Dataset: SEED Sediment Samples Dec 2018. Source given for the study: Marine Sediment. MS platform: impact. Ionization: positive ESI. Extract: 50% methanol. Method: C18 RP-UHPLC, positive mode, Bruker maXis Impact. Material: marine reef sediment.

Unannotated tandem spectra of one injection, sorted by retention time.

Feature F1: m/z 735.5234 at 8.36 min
+ (0-10%): 158.9673 / 216.9186 / 226.9531 / 307.2621 / 732.9464 / 733.4509 | ++ (10-30%): 200.9517 | ++++ (70-100%): 735.5222

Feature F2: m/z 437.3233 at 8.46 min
++ (10-30%): 435.3069 | ++++ (70-100%): 437.3245

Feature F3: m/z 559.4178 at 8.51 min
+ (0-10%): 80.9501 / 128.9531 / 160.9731 / 216.9221 / 557.3994 | ++ (10-30%): 158.9639 / 226.9533 | ++++ (70-100%): 559.4178

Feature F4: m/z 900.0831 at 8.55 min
+ (0-10%): 90.9765 / 200.9532 / 216.9214 / 294.9365 / 307.2631 / 352.9119 / 362.9273 / 420.8848 / 430.9135 / 556.8707 | ++ (10-30%): 226.9505 | ++++ (70-100%): 900.0812

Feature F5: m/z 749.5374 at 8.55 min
+ (0-10%): 158.9661 / 200.9552 / 216.9230 / 649.9133 / 746.5061 | ++ (10-30%): 226.9513 | ++++ (70-100%): 749.5389

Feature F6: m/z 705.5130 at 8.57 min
+ (0-10%): 158.9623 / 200.9530 / 227.9554 / 430.9062 / 672.9503 / 702.4772 | ++ (10-30%): 226.9526 | ++++ (70-100%): 705.5131

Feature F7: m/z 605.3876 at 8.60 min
+ (0-10%): 216.9208 / 226.9530 / 336.9285 / 602.4199 | ++ (10-30%): 200.9522 | ++++ (70-100%): 605.3886

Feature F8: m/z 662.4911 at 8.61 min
+ (0-10%): 252.8702 | ++ (10-30%): 200.9532 / 226.9510 | ++++ (70-100%): 662.4905

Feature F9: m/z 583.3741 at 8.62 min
+ (0-10%): 80.9497 / 200.9530 / 311.2926 | ++++ (70-100%): 583.3745

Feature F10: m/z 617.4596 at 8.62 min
+ (0-10%): 329.9542 / 331.9551 / 351.9609 / 354.9402 / 393.9751 / 413.9805 / 415.9720 / 457.9810 / 541.0067 / 584.3802 | ++ (10-30%): 455.9875 / 475.9936 / 477.9908 / 558.0166 / 583.3729 / 583.8758 | +++ (30-70%): 540.0046 | ++++ (70-100%): 617.4611

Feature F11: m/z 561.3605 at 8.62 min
+ (0-10%): 133.0870 / 226.9477 / 311.2944 / 312.2994 / 559.1332 / 559.3824 / 559.4831 / 559.5201 | ++++ (70-100%): 561.3613

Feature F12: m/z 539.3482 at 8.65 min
+ (0-10%): 128.9520 / 200.9528 / 226.9512 / 284.2914 / 311.2932 / 312.2947 / 537.3313 | ++++ (70-100%): 539.3474

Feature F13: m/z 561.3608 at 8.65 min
+ (0-10%): 90.9747 / 218.9228 / 226.9555 / 559.1318 / 559.5190 | ++++ (70-100%): 561.3605

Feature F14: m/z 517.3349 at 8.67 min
+ (0-10%): 184.8884 / 242.8479 / 311.2957 / 515.3340 | ++++ (70-100%): 517.3348

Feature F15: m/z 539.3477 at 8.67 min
+ (0-10%): 64.9791 / 158.9625 / 216.9320 / 282.2781 / 302.3098 / 311.2962 | +++ (30-70%): 200.9522 | ++++ (70-100%): 539.3479

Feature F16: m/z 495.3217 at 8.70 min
+ (0-10%): 90.9746 / 158.9648 / 184.8893 / 226.9522 / 242.8471 | ++++ (70-100%): 495.3200

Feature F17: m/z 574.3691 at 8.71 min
+ (0-10%): 184.8892 / 200.9521 / 337.3102 | ++++ (70-100%): 574.3685

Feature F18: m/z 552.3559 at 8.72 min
+ (0-10%): 90.9778 / 128.9529 / 158.9620 / 216.9243 / 226.9495 / 337.3147 / 549.3331 / 550.6263 | ++++ (70-100%): 552.3557

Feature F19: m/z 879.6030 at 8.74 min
+ (0-10%): 200.9518 / 226.9500 / 877.5767 | ++++ (70-100%): 879.6029

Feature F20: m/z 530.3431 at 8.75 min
+ (0-10%): 158.9637 / 190.9229 / 200.9514 / 226.9555 / 337.3097 | ++++ (70-100%): 530.3422

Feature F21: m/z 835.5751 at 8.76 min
+ (0-10%): 226.9519 / 833.5609 | ++++ (70-100%): 835.5756

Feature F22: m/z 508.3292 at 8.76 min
+ (0-10%): 337.3107 / 338.3138 / 505.3411 | ++++ (70-100%): 508.3282

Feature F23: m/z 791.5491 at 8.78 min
+ (0-10%): 789.5310 | ++++ (70-100%): 791.5486

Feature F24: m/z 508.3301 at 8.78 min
+ (0-10%): 256.2607 | ++++ (70-100%): 508.3297

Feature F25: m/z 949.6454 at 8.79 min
+ (0-10%): 200.9530 / 216.9191 / 226.9516 / 336.9282 | ++++ (70-100%): 949.6431

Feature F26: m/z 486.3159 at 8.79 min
+ (0-10%): 90.9793 | ++ (10-30%): 158.9631 / 184.8881 / 216.9248 / 284.2673 / 484.4789 | ++++ (70-100%): 486.3135

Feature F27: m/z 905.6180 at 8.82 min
+ (0-10%): 158.9638 / 200.9491 / 226.9520 / 881.8822 / 882.5462 | ++++ (70-100%): 905.6172

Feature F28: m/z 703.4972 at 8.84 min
+ (0-10%): 90.9766 / 133.0862 / 158.9654 / 216.9259 / 362.8553 / 362.9239 / 701.4830 | ++ (10-30%): 226.9508 | ++++ (70-100%): 703.4974

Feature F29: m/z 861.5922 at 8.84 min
+ (0-10%): 90.9781 / 158.9642 / 200.9503 / 216.9227 / 226.9520 / 352.9159 / 796.5325 / 837.5162 / 837.8528 / 838.5239 / 859.5458 | ++++ (70-100%): 861.5936

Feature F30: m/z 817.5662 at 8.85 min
+ (0-10%): 226.9522 | ++++ (70-100%): 817.5659
